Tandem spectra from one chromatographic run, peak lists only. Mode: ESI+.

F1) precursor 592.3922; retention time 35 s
52.9746:5% 61.0207:5% 66.0975:4% 80.9474:100% 82.9446:32% 111.9571:5% 117.0730:4% 138.9059:26% 140.9034:16% 175.1656:5% 186.1373:5% 196.8641:64% 198.8618:66% 200.8591:13% 222.1611:5% 238.8518:10% 240.8494:9% 242.8576:9% 254.8234:46% 256.8201:82% 258.8174:21% 296.7787:5% 296.8087:5% 298.7749:9% 300.7701:10% 302.7661:5% 302.8267:11% 314.7776:5% 363.8022:5%

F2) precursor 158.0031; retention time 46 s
97.0071:20% 106.9915:20% 125.0020:100% 130.0075:4% 143.0125:3% 148.0181:5% 158.0024:9%

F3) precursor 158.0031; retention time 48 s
97.0072:18% 106.9914:19% 125.0021:100% 126.0908:5% 130.0071:3% 135.0230:2% 143.0131:2% 148.0177:5% 158.0024:9%

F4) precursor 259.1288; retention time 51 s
66.0167:13% 68.9436:9% 111.0803:11% 138.0555:19% 140.0004:11% 141.8546:12% 146.1608:11% 152.0717:12% 171.1180:23% 171.1475:11% 175.9610:11% 185.1343:12% 189.0911:12% 199.0762:20% 199.1112:27% 203.0490:12% 213.0902:18% 213.1279:40% 217.1213:32% 231.1397:22% 241.0860:21% 241.1207:54% 241.1604:28% 244.1047:100% 247.9329:13% 257.0741:11%

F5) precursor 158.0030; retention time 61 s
97.0071:19% 106.9915:19% 125.0021:100% 130.0073:3% 143.0126:2% 148.0180:6% 158.0024:7%

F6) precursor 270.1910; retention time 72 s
60.9737:3% 65.0404:3% 101.0591:6% 124.8861:3% 149.9920:4% 152.1072:5% 174.1960:3% 194.8281:5% 195.1127:8% 197.0912:100% 211.1081:4% 224.1289:6% 225.1325:8% 226.1304:31% 234.2403:3% 239.1019:8% 241.0811:73% 252.1577:15%

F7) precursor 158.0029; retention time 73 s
97.0070:19% 106.9914:20% 125.0019:100% 130.0073:4% 143.0126:3% 148.0181:6% 158.0022:8%

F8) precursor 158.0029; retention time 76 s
97.0070:18% 106.9914:20% 125.0020:100% 130.0076:3% 143.0124:2% 148.0181:5% 158.0024:9%

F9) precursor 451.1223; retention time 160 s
68.9461:1% 85.9431:1% 89.0595:1% 117.9635:1% 120.9233:1% 124.9994:2% 133.0852:2% 155.1579:2% 169.0252:2% 195.9897:1% 232.2337:1% 247.0789:2% 261.1295:4% 261.2873:1% 269.2722:1% 282.7275:1% 305.1573:2% 319.1354:42% 324.3631:1% 331.1723:6% 371.1616:2% 407.1852:1% 409.3965:1% 436.7883:1% 451.1220:100%

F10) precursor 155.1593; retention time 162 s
91.0538:17% 92.0600:29% 93.0663:2% 121.0976:76% 155.1586:100%

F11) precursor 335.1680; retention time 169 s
303.1405:71% 317.1497:3% 335.1663:100%

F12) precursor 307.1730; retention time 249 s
185.1362:100% 186.1396:8% 307.1729:74%

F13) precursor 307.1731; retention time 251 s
185.1360:100% 186.1394:8% 307.1726:72%

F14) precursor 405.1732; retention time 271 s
404.1970:5% 404.2412:1% 404.2798:1% 405.0456:2% 405.1718:100% 405.2370:4% 405.2786:1%

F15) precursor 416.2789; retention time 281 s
138.1272:3% 164.1426:2% 177.1505:3% 178.1584:3% 188.1418:2% 190.1583:12% 218.1898:2% 246.2201:2% 259.1327:3% 274.2155:30% 370.2726:2% 380.2566:8% 398.1706:2% 398.2274:2% 398.2675:74% 416.2805:100%

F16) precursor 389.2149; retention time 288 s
135.0794:1% 161.0951:1% 163.1106:1% 184.1680:1% 191.1053:1% 203.1049:1% 206.0448:1% 253.1183:2% 255.1375:1% 279.1362:1% 283.1316:1% 283.1673:1% 297.1468:2% 297.1819:1% 301.1407:1% 307.1310:1% 307.1664:1% 311.1259:1% 315.1580:1% 317.1560:22% 325.1410:3% 325.1775:2% 327.1542:1% 327.2161:3% 329.1385:1% 329.1743:1% 331.1742:2% 343.1525:3% 343.2108:3% 345.1722:1% 353.1383:2% 353.1752:2% 357.1384:1% 371.1460:7% 371.1862:4% 389.2111:100%

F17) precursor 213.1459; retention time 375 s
143.0853:1% 157.1007:1% 171.0799:1% 171.1166:1% 185.0955:1% 185.1319:2% 195.1157:1% 195.1369:1% 198.1023:1% 213.1450:100%

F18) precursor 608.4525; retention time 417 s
96.1218:4% 121.1592:3% 133.1703:4% 191.9838:4% 196.9951:4% 200.1633:11% 220.0948:4% 230.1740:12% 256.1895:7% 274.2001:100% 276.1934:7% 325.9391:3% 327.3274:4% 347.6862:4% 369.0240:3% 372.1434:6% 374.2399:4% 384.2951:5% 389.1659:4% 416.3129:6% 424.7849:4% 428.3479:13% 534.2131:4% 560.7141:3%

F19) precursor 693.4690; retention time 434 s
156.1014:100% 157.1050:5% 525.3516:2% 693.4670:35%

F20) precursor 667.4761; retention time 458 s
57.9665:5% 89.9389:6% 111.0729:7% 122.0078:6% 130.0923:7% 162.8660:6% 273.2536:7% 308.0645:7% 397.7299:7% 420.1631:7% 464.3719:14% 465.3770:19% 521.7957:6% 599.8020:7% 609.0010:7% 633.4501:11% 650.4664:100% 651.4673:93% 667.4761:23%

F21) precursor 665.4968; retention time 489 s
73.9310:69% 73.9432:72% 89.1134:32% 90.8724:33% 95.0483:37% 105.1097:34% 107.0849:54% 109.1004:66% 121.1007:60% 125.0959:38% 133.1006:35% 135.1170:54% 137.0963:69% 147.0810:37% 147.1161:32% 151.0748:86% 155.1063:68% 161.1317:47% 163.0755:58% 163.1114:94% 165.1267:36% 175.1122:50% 181.1212:41% 186.1288:38% 189.1274:59% 201.1264:39% 203.1440:37% 207.1377:94% 215.1417:36% 217.1198:37% 219.1369:71% 221.1531:100% 221.1732:33% 269.1549:36% 337.0561:36% 398.3383:38%

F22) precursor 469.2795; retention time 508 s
79.0544:49% 81.0699:55% 83.0852:49% 93.0696:68% 95.0852:56% 107.0851:90% 109.0643:55% 109.1008:74% 119.0858:48% 121.1008:84% 123.1165:63% 133.1013:68% 135.0803:77% 135.1166:97% 145.1009:80% 147.1162:71% 149.0960:47% 149.1321:63% 151.0749:58% 159.1162:55% 161.0956:58% 187.1479:50% 189.1281:58% 217.1212:50% 229.1217:47% 231.1376:49% 236.1480:59% 243.1380:48% 255.1196:58% 269.1895:60% 337.1608:53% 369.1891:50% 409.1982:48% 451.2399:54% 451.2800:67% 451.3319:100%

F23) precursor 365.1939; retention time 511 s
209.0777:100% 305.2466:3% 365.1926:78%

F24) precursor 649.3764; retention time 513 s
109.1003:2% 121.1003:3% 125.0950:2% 133.1006:2% 147.1157:2% 149.0952:1% 151.0749:1% 151.1109:1% 155.1055:2% 161.0944:2% 163.1104:3% 165.1260:1% 167.1057:2% 173.0950:2% 187.1114:1% 189.1262:2% 195.1007:1% 199.1460:2% 203.1424:1% 203.7649:2% 207.1366:4% 211.1466:1% 217.1563:1% 217.1752:1% 221.1525:5% 282.8733:1% 351.1946:1% 401.2307:2% 487.2849:11% 495.2845:2% 505.3273:4% 535.0902:1% 541.2515:1% 577.3533:56% 578.3489:1% 649.3703:100%

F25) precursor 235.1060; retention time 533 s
111.0532:19% 151.0386:49% 152.0419:2% 235.1056:100%

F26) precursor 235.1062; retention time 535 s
111.0532:17% 151.0386:46% 152.0418:1% 235.1055:100%

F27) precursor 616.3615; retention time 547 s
156.1014:4% 220.1689:3% 266.2104:3% 281.2105:2% 294.2054:4% 318.1461:6% 408.3242:5% 426.3364:3% 482.3617:11% 500.3720:33% 506.3012:3% 518.3826:100% 580.3394:8% 598.3480:7% 616.3585:22%

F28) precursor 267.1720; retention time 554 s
81.0694:4% 95.0482:3% 95.0848:6% 98.9833:7% 107.0851:3% 109.1008:6% 119.0846:3% 133.1008:3% 135.1158:3% 145.1007:3% 147.1160:4% 149.1318:3% 157.1003:4% 171.1161:3% 175.1112:3% 175.1475:3% 183.1160:4% 197.1319:3% 207.1158:3% 207.1366:3% 209.1317:4% 211.1111:4% 211.1474:4% 221.1318:4% 223.1468:3% 225.1276:8% 225.1625:5% 231.1362:3% 233.0372:4% 239.1418:5% 239.1779:3% 249.1305:5% 249.1663:6% 249.1841:3% 261.0322:4% 267.1743:100%

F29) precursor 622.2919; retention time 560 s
156.1019:4% 184.0735:6% 432.2631:6% 450.2767:3% 488.2915:8% 506.3003:21% 524.3116:100% 578.3999:2% 586.2641:4% 604.2784:12% 622.2853:37%

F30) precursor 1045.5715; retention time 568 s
65.9605:2% 174.8056:2% 247.9363:3% 274.9825:2% 326.3618:5% 375.2098:2% 376.2132:2% 566.1077:3% 736.6790:2% 770.6556:2% 771.4362:9% 805.7142:2% 977.5154:3% 992.5658:3% 995.5350:12% 1013.5403:100% 1045.5605:18%

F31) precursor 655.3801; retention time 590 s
63.9333:2% 63.9366:2% 323.0859:3% 367.1116:6% 411.1377:4% 455.1641:51% 456.1664:6% 469.3500:2% 513.3746:11% 514.3769:3% 549.3190:3% 557.4016:2% 575.4112:78% 576.4144:24% 637.3655:8% 638.3666:3% 655.3777:100%

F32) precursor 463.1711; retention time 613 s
50.9074:4% 95.0855:2% 297.1300:2% 379.1006:4% 397.1119:9% 399.1249:3% 407.1096:2% 415.1191:2% 417.1379:22% 420.1298:2% 422.1413:11% 435.1488:100% 440.1539:84% 453.1605:2% 458.1645:73% 463.1696:19%

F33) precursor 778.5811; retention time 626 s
86.0959:19% 184.0726:82% 185.1638:11% 199.1795:26% 213.1588:33% 227.1745:90% 281.2209:6% 295.2369:7% 326.2424:98% 340.2580:100% 371.1573:3% 372.1623:2% 394.3059:5% 408.3218:3% 411.3316:17% 425.1745:4% 425.3478:7% 439.3260:87% 453.3412:44% 507.3886:5% 524.4153:7% 552.4098:22% 566.4281:6%

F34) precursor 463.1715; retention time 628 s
109.1008:4% 123.0806:3% 147.1175:2% 173.1316:3% 175.1105:3% 185.1308:3% 187.1487:2% 197.1319:2% 381.1183:3% 397.1111:12% 399.1310:3% 415.1204:3% 417.1387:25% 420.1257:3% 422.1431:4% 435.1483:100% 440.1536:28% 445.3105:3% 458.1649:24%

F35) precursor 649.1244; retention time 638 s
183.9794:3% 234.9902:3% 250.9984:4% 252.0048:4% 261.9771:3% 269.0084:15% 275.0218:3% 278.9801:4% 279.9879:61% 298.0160:4% 303.0032:7% 354.0269:21% 358.0345:7% 372.0376:100% 373.0408:3% 395.0534:11%

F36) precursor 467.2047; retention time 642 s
51.9115:5% 198.9639:35% 242.9535:28% 311.0885:49% 355.0781:94% 467.2024:100%

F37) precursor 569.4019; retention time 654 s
63.9368:5% 80.0590:5% 87.0080:4% 89.0594:9% 89.9032:5% 125.0958:6% 127.9127:5% 131.8744:5% 133.0854:13% 133.1010:9% 134.8693:6% 151.0744:5% 159.9822:5% 161.9367:7% 167.8216:5% 173.9336:6% 180.8123:5% 182.8370:5% 183.8376:5% 269.9624:6% 282.9269:6% 366.7671:5% 409.0702:5% 534.0382:5% 540.7560:5% 569.3937:100%

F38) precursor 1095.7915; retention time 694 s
58.0349:2% 66.9312:2% 91.0022:2% 102.0829:2% 121.8638:3% 121.9758:2% 127.8250:1% 167.1282:1% 176.9105:1% 180.9852:1% 184.0424:1% 218.8459:2% 248.8223:2% 283.2617:2% 293.9884:2% 299.6977:2% 303.0925:2% 390.9649:1% 402.1676:2% 415.7155:1% 444.1300:1% 462.5142:2% 471.1082:2% 481.8521:2% 641.4319:1% 664.8671:2% 675.5825:2% 1016.1072:2% 1095.7828:100%

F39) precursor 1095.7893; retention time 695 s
52.0583:2% 57.9159:2% 121.8644:3% 135.1308:2% 197.2432:2% 275.0509:2% 327.8578:2% 343.2953:2% 355.9376:2% 373.4352:2% 458.1429:2% 598.9711:2% 606.9337:2% 644.7153:2% 737.5505:2% 894.4591:2% 1095.7820:100%

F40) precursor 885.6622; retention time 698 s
66.9813:1% 67.9877:1% 170.8517:1% 220.0777:1% 227.2001:1% 318.9943:1% 359.4456:1% 416.9069:1% 581.7576:1% 601.3853:1% 607.2411:1% 608.2517:1% 631.3315:3% 632.3194:1% 641.1376:1% 657.3336:2% 658.3347:2% 723.4839:2% 805.7579:1% 885.6619:100%

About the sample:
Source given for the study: environmental samples
MS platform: LTQ Orbitrap Elite
Study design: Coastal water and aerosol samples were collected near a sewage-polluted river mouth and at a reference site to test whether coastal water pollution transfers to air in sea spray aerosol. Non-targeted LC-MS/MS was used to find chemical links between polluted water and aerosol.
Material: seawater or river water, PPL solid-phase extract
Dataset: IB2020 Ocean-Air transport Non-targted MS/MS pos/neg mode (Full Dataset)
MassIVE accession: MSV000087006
